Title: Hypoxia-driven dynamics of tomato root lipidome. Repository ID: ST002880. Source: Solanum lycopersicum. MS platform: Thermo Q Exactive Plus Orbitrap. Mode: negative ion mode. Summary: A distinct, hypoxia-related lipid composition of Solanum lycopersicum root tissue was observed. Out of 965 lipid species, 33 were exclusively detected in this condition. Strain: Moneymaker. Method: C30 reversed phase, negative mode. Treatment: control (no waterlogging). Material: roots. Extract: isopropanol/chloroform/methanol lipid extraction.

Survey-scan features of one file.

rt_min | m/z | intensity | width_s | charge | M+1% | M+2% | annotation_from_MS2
1.81 | 159.9746 | 3.0e6 | 26 | - | - | - |
1.81 | 134.8935 | 2.5e6 | 10 | - | - | - |
1.81 | 233.1545 | 2.0e6 | 21 | 1 | 15 | - |
1.81 | 309.1744 | 1.9e6 | 16 | 1 | 14 | - |
1.81 | 156.9800 | 1.3e6 | 27 | 1 | 5 | 12 |
1.81 | 101.9323 | 9.6e5 | 37 | 1 | 8 | - |
1.81 | 114.9327 | 7.4e5 | 64 | - | - | - |
1.81 | 415.3180 | 5.7e5 | 22 | 1 | 31 | - |
1.84 | 115.9194 | 3.2e7 | 433 | 1 | 0 | 3 |
1.84 | 113.9249 | 1.6e6 | 35 | - | - | - |
1.84 | 397.2268 | 5.1e5 | 16 | 1 | 19 | - |
1.87 | 311.1689 | 2.3e6 | 30 | 1 | 21 | - |
1.87 | 291.2002 | 2.0e6 | 22 | 1 | 15 | 9 |
1.87 | 101.9325 | 9.7e5 | 11 | 1 | 8 | - |
1.92 | 293.1794 | 2.5e7 | 11 | 1 | 15 | 5 |
1.92 | 116.9272 | 1.5e7 | 69 | 1 | 0 | - |
1.92 | 133.9224 | 1.2e6 | 8 | - | - | - |
1.92 | 351.0908 | 5.1e5 | 21 | - | - | - |
1.95 | 117.9273 | 1.8e6 | 469 | - | - | - |
1.95 | 325.1845 | 1.7e6 | 33 | - | - | - |
1.95 | 221.1544 | 9.2e5 | 17 | 1 | 14 | - |
1.95 | 291.1605 | 9.0e5 | 22 | 1 | 18 | 16 |
2.00 | 133.9224 | 1.1e6 | 8 | - | - | - |
2.00 | 100.9246 | 5.4e5 | 46 | - | - | - |
2.03 | 144.9223 | 2.0e7 | 81 | 1 | 1 | 1 |
2.03 | 145.9225 | 2.4e6 | 323 | 1 | 10 | 2 |
2.03 | 142.9279 | 1.0e6 | 142 | - | - | - |
2.05 | 189.9204 | 1.1e6 | 323 | - | - | - |
2.21 | 134.8935 | 3.6e6 | 30 | - | - | - |
2.21 | 197.8073 | 1.1e6 | 6 | - | - | - |
2.21 | 195.8102 | 8.4e5 | 6 | - | - | - |
2.24 | 564.3309 | 3.1e6 | 27 | 1 | 30 | 6 | LPC 18:2, C26H50NO7P [M+HCOO]-
2.27 | 305.2158 | 9.1e5 | 41 | 1 | 18 | - |
2.32 | 133.9224 | 8.7e5 | 26 | - | - | - |
2.34 | 113.9249 | 1.2e6 | 13 | - | - | - |
2.37 | 476.2784 | 3.5e6 | 24 | 1 | 26 | 5 | C23H44NO7P [M-H]-
2.42 | 134.8935 | 2.7e6 | 16 | - | - | - |
2.42 | 114.9328 | 6.3e5 | 32 | - | - | - |
2.50 | 571.2891 | 6.2e5 | 16 | 1 | 24 | 5 | LPI 16:0, C25H49O12P [M-H]-
2.53 | 145.9301 | 7.2e5 | 321 | - | - | - |
2.72 | 113.9249 | 1.2e6 | 11 | - | - | - |
2.85 | 339.2001 | 1.1e6 | 32 | 1 | 20 | 5 |
2.85 | 337.2058 | 8.3e5 | 16 | 1 | 20 | - |
2.85 | 133.9224 | 8.2e5 | 8 | - | - | - |
2.93 | 134.8934 | 2.5e6 | 27 | - | - | - |
2.93 | 113.9249 | 1.1e6 | 10 | - | - | - |
3.06 | 540.3308 | 5.2e6 | 22 | 1 | 29 | 5 |
3.06 | 173.9253 | 6.6e5 | 116 | - | - | - |
3.14 | 113.9249 | 1.2e6 | 9 | - | - | - |
3.19 | 144.9223 | 1.7e7 | 243 | - | - | - |
3.19 | 116.9272 | 1.2e7 | 463 | - | - | - |
3.19 | 452.2784 | 6.1e6 | 22 | 1 | 26 | 4 | LPE 16:0, C21H44NO7P [M-H]-
3.19 | 381.2318 | 5.5e5 | 14 | 1 | 23 | - |
3.22 | 113.9249 | 1.2e6 | 16 | - | - | - |
3.22 | 114.9327 | 6.4e5 | 94 | - | - | - |
3.33 | 573.3903 | 4.0e6 | 24 | 1 | 29 | 6 |
3.38 | 133.9224 | 8.7e5 | 49 | - | - | - |
3.43 | 485.3379 | 7.2e6 | 19 | 1 | 25 | 5 |
3.43 | 554.3464 | 2.0e6 | 9 | 1 | 26 | 6 |
3.46 | 425.2581 | 5.2e5 | 11 | - | - | - |
3.51 | 219.0688 | 5.4e5 | 11 | 1 | 16 | - |
3.54 | 321.2106 | 5.1e6 | 11 | 1 | 16 | 4 |
3.57 | 342.8550 | 5.6e5 | 30 | - | - | - |
3.59 | 219.1862 | 6.9e5 | 16 | - | - | - |
3.59 | 341.8574 | 5.8e5 | 19 | - | - | - |
3.62 | 265.1810 | 3.7e6 | 17 | 1 | 19 | 1 | C16H25O3-
3.62 | 197.8072 | 7.6e5 | 8 | - | - | - |
3.65 | 219.1750 | 1.1e8 | 17 | 1 | 16 | 1 |
3.65 | 134.8934 | 2.9e6 | 43 | - | - | - |
3.67 | 219.1662 | 6.0e5 | 16 | 1 | 13 | - |
3.67 | 219.2787 | 5.6e5 | 14 | - | - | - |
3.86 | 466.2939 | 1.1e6 | 30 | 1 | 26 | 6 |
3.86 | 142.9279 | 8.8e5 | 189 | - | - | - |
3.88 | 118.9229 | 7.5e5 | 41 | - | - | - |
3.91 | 113.9249 | 1.3e6 | 6 | - | - | - |
3.91 | 216.8534 | 8.3e5 | 191 | - | - | - |
3.91 | 303.8986 | 6.4e5 | 197 | 1 | 27 | 7 |
3.93 | 212.9104 | 1.8e6 | 207 | - | - | - |
3.93 | 199.8504 | 7.2e5 | 132 | - | - | - |
3.99 | 100.9323 | 5.0e6 | 16 | - | - | - |
3.99 | 136.8904 | 8.9e5 | 90 | - | - | - |
4.01 | 113.9249 | 1.2e6 | 8 | - | - | - |
4.07 | 134.8934 | 2.6e6 | 21 | - | - | - |
4.23 | 258.9008 | 2.1e6 | 307 | - | - | - |
4.25 | 200.8583 | 1.2e6 | 307 | - | - | - |
4.25 | 117.9178 | 7.3e5 | 337 | - | - | - |
4.25 | 259.9007 | 5.1e5 | 275 | - | - | - |
4.28 | 116.9196 | 2.8e6 | 328 | - | - | - |
4.28 | 113.9249 | 1.2e6 | 40 | - | - | - |
4.36 | 271.2281 | 6.2e5 | 27 | 1 | 20 | - |
4.44 | 134.8935 | 1.8e6 | 17 | - | - | - |
4.49 | 133.9224 | 8.0e5 | 8 | - | - | - |
4.81 | 118.9230 | 7.8e5 | 44 | - | - | - |
4.99 | 134.8934 | 1.9e6 | 60 | - | - | - |
5.23 | 113.9249 | 1.1e6 | 21 | - | - | - |
5.23 | 118.9231 | 8.3e5 | 29 | - | - | - |
5.28 | 133.9224 | 8.6e5 | 8 | - | - | - |
5.50 | 100.9322 | 5.3e6 | 10 | - | - | - |
5.52 | 158.9745 | 2.3e7 | 38 | 1 | 3 | 3 |
5.55 | 159.9746 | 2.7e6 | 38 | 1 | 10 | 1 |
5.55 | 156.9800 | 1.2e6 | 40 | 1 | 4 | 12 |
5.55 | 379.1584 | 8.8e5 | 19 | 1 | 23 | - |
5.55 | 265.1446 | 6.5e5 | 11 | 1 | 19 | - |
5.58 | 424.1562 | 9.0e5 | 21 | - | - | - |
5.76 | 118.9229 | 8.5e5 | 37 | - | - | - |
5.79 | 113.9249 | 1.1e6 | 37 | - | - | - |
5.84 | 114.9327 | 5.5e5 | 16 | - | - | - |
6.11 | 133.9224 | 7.4e5 | 13 | - | - | - |
6.13 | 100.9322 | 4.6e6 | 18 | - | - | - |
6.13 | 101.9323 | 6.4e5 | 13 | - | - | - |
6.24 | 134.8934 | 2.0e6 | 49 | - | - | - |
6.24 | 133.9224 | 7.0e5 | 19 | - | - | - |
6.29 | 101.9323 | 5.3e5 | 8 | - | - | - |
6.48 | 113.9249 | 1.0e6 | 8 | - | - | - |
6.53 | 134.8934 | 9.8e5 | 35 | - | - | - |
6.80 | 400.1559 | 1.6e6 | 16 | 1 | 25 | 4 |
6.80 | 339.2330 | 5.6e5 | 19 | 1 | 25 | - |
6.82 | 355.1584 | 2.1e6 | 16 | 1 | 17 | 2 |
7.09 | 100.9322 | 4.7e6 | 29 | - | - | - |
7.20 | 134.8935 | 8.3e5 | 16 | - | - | - |
7.25 | 114.9327 | 5.3e5 | 22 | - | - | - |
7.27 | 499.3643 | 1.1e6 | 21 | 1 | 32 | 7 | C28H51O7-
7.49 | 113.9249 | 9.6e5 | 48 | - | - | - |
7.49 | 114.9327 | 5.2e5 | 94 | - | - | - |
7.57 | 100.9322 | 4.7e6 | 27 | - | - | - |
7.57 | 101.9323 | 6.0e5 | 57 | - | - | - |
7.65 | 134.8934 | 1.0e6 | 30 | - | - | - |
8.04 | 101.9323 | 6.0e5 | 21 | - | - | - |
8.20 | 101.9323 | 5.9e5 | 29 | - | - | - |
8.26 | 133.9224 | 6.8e5 | 19 | - | - | - |
8.26 | 655.4432 | 6.2e5 | 18 | 1 | 45 | 12 |
8.28 | 100.9322 | 4.9e6 | 33 | - | - | - |
8.68 | 669.4589 | 1.2e6 | 14 | 1 | 36 | 10 |
8.87 | 113.9249 | 8.9e5 | 11 | - | - | - |
8.89 | 117.9350 | 1.3e6 | 519 | - | - | - |
8.92 | 134.8935 | 1.2e6 | 13 | - | - | - |
8.92 | 133.9224 | 7.9e5 | 33 | - | - | - |
8.95 | 100.9322 | 5.1e6 | 34 | - | - | - |
8.95 | 113.9249 | 1.0e6 | 26 | - | - | - |
8.95 | 428.1873 | 9.7e5 | 11 | 1 | 31 | 5 |
8.97 | 383.1898 | 1.5e6 | 11 | 1 | 20 | 3 |
8.97 | 156.9801 | 1.2e6 | 19 | 1 | 4 | 9 |
8.97 | 101.9324 | 6.6e5 | 24 | - | - | - |
8.97 | 114.9328 | 5.6e5 | 70 | - | - | - |
9.00 | 134.8935 | 1.4e6 | 11 | - | - | - |
9.00 | 222.8779 | 6.3e5 | 21 | - | - | - |
9.27 | 134.8935 | 8.2e5 | 26 | - | - | - |
9.29 | 133.9224 | 6.0e5 | 56 | - | - | - |
9.29 | 853.4877 | 6.0e5 | 8 | 1 | 52 | 15 |
9.43 | 536.3723 | 2.6e6 | 13 | 1 | 27 | 6 |
9.43 | 736.4929 | 1.3e6 | 14 | 1 | 43 | 13 | C41H72NO8P [M-H]-
9.51 | 409.3113 | 6.5e6 | 10 | 1 | 32 | 5 |
9.61 | 134.8935 | 6.9e5 | 13 | - | - | - |
9.67 | 113.9249 | 7.3e5 | 19 | - | - | - |
9.96 | 791.4958 | 2.1e6 | 11 | 1 | 49 | 14 |
9.99 | 113.9249 | 7.7e5 | 18 | - | - | - |
10.01 | 101.9323 | 5.1e5 | 45 | - | - | - |
10.24 | 822.5297 | 8.5e6 | 12 | 1 | 50 | 14 | PC 36:6, C44H76NO8P [M+HCOO]-
10.31 | 981.5798 | 4.7e6 | 13 | 1 | 53 | 20 |
10.31 | 855.5035 | 1.7e6 | 13 | 1 | 45 | 14 | PI 36:5, C45H77O13P [M-H]-
10.42 | 738.5087 | 3.0e6 | 14 | 1 | 44 | 10 |
10.42 | 200.8583 | 6.4e5 | 11 | - | - | - |
10.44 | 258.9009 | 1.3e6 | 11 | - | - | - |
10.44 | 134.8934 | 1.1e6 | 9 | - | - | - |
10.44 | 550.3882 | 6.6e5 | 14 | 1 | 32 | - | LPE 23:0, C28H58NO7P [M-H]-
10.44 | 222.8778 | 6.1e5 | 13 | - | - | - |
10.47 | 134.8935 | 1.1e6 | 10 | - | - | - |
10.60 | 734.4772 | 7.7e6 | 11 | 1 | 47 | 11 | C41H70NO8P [M-H]-
10.63 | 355.3221 | 1.0e6 | 11 | 1 | 20 | 3 |
10.68 | 772.5139 | 5.3e5 | 14 | 1 | 43 | 13 | PC 32:3, C40H74NO8P [M+HCOO]-
10.76 | 767.4873 | 8.3e5 | 11 | 1 | 46 | 12 |
10.76 | 113.9249 | 8.0e5 | 11 | - | - | - |
10.79 | 764.4875 | 1.3e6 | 13 | 1 | 47 | 14 |
10.79 | 212.9104 | 1.2e6 | 54 | - | - | - |
10.92 | 798.5295 | 8.4e5 | 14 | 1 | 51 | 14 |
11.00 | 100.9322 | 3.8e6 | 56 | - | - | - |
11.00 | 113.9249 | 7.6e5 | 11 | - | - | - |
11.00 | 118.9229 | 5.2e5 | 37 | - | - | - |
11.06 | 133.9224 | 5.5e5 | 13 | - | - | - |
11.08 | 113.9249 | 7.7e5 | 13 | - | - | - |
11.14 | 117.9350 | 9.7e5 | 19 | - | - | - |
11.17 | 815.4987 | 7.2e5 | 13 | 1 | 49 | 15 |
11.25 | 786.5296 | 1.1e6 | 14 | 1 | 48 | - |
11.32 | 149.9358 | 6.3e5 | 5 | - | - | - |
11.36 | 824.5452 | 2.1e7 | 13 | 1 | 49 | 14 | PC 36:5, C44H78NO8P [M+HCOO]-
11.41 | 831.5032 | 7.0e6 | 8 | 1 | 48 | 15 | PI 34:3, C43H77O13P [M-H]-
11.41 | 877.2159 | 8.0e5 | 7 | 1 | 84 | 76 |
11.43 | 857.5189 | 1.5e6 | 9 | 1 | 48 | 14 |
11.45 | 819.5277 | 5.9e6 | 12 | 1 | 51 | 16 |
11.47 | 983.5952 | 8.0e5 | 8 | 1 | 52 | 20 |
11.54 | 564.4036 | 1.5e6 | 9 | 1 | 33 | 8 |
11.57 | 808.5140 | 3.7e6 | 9 | 1 | 46 | 14 |
11.57 | 693.4503 | 1.2e6 | 18 | 1 | 42 | 12 | PA 36:5, C39H67O8P [M-H]-
11.60 | 756.4826 | 7.5e5 | 10 | 1 | 48 | 13 |
11.62 | 786.5296 | 7.8e5 | 11 | 1 | 53 | 13 |
11.62 | 212.9104 | 6.3e5 | 19 | - | - | - |
11.80 | 698.4772 | 7.1e5 | 15 | 1 | 41 | 10 | PE 33:3, C38H70NO8P [M-H]-
11.82 | 736.4927 | 2.2e7 | 15 | 1 | 44 | 12 | PE 36:5, C41H72NO8P [M-H]-
11.86 | 339.2331 | 1.0e6 | 54 | - | - | - |
11.92 | 743.4874 | 4.6e6 | 12 | 1 | 45 | 12 | PG 34:3, C40H73O10P [M-H]-
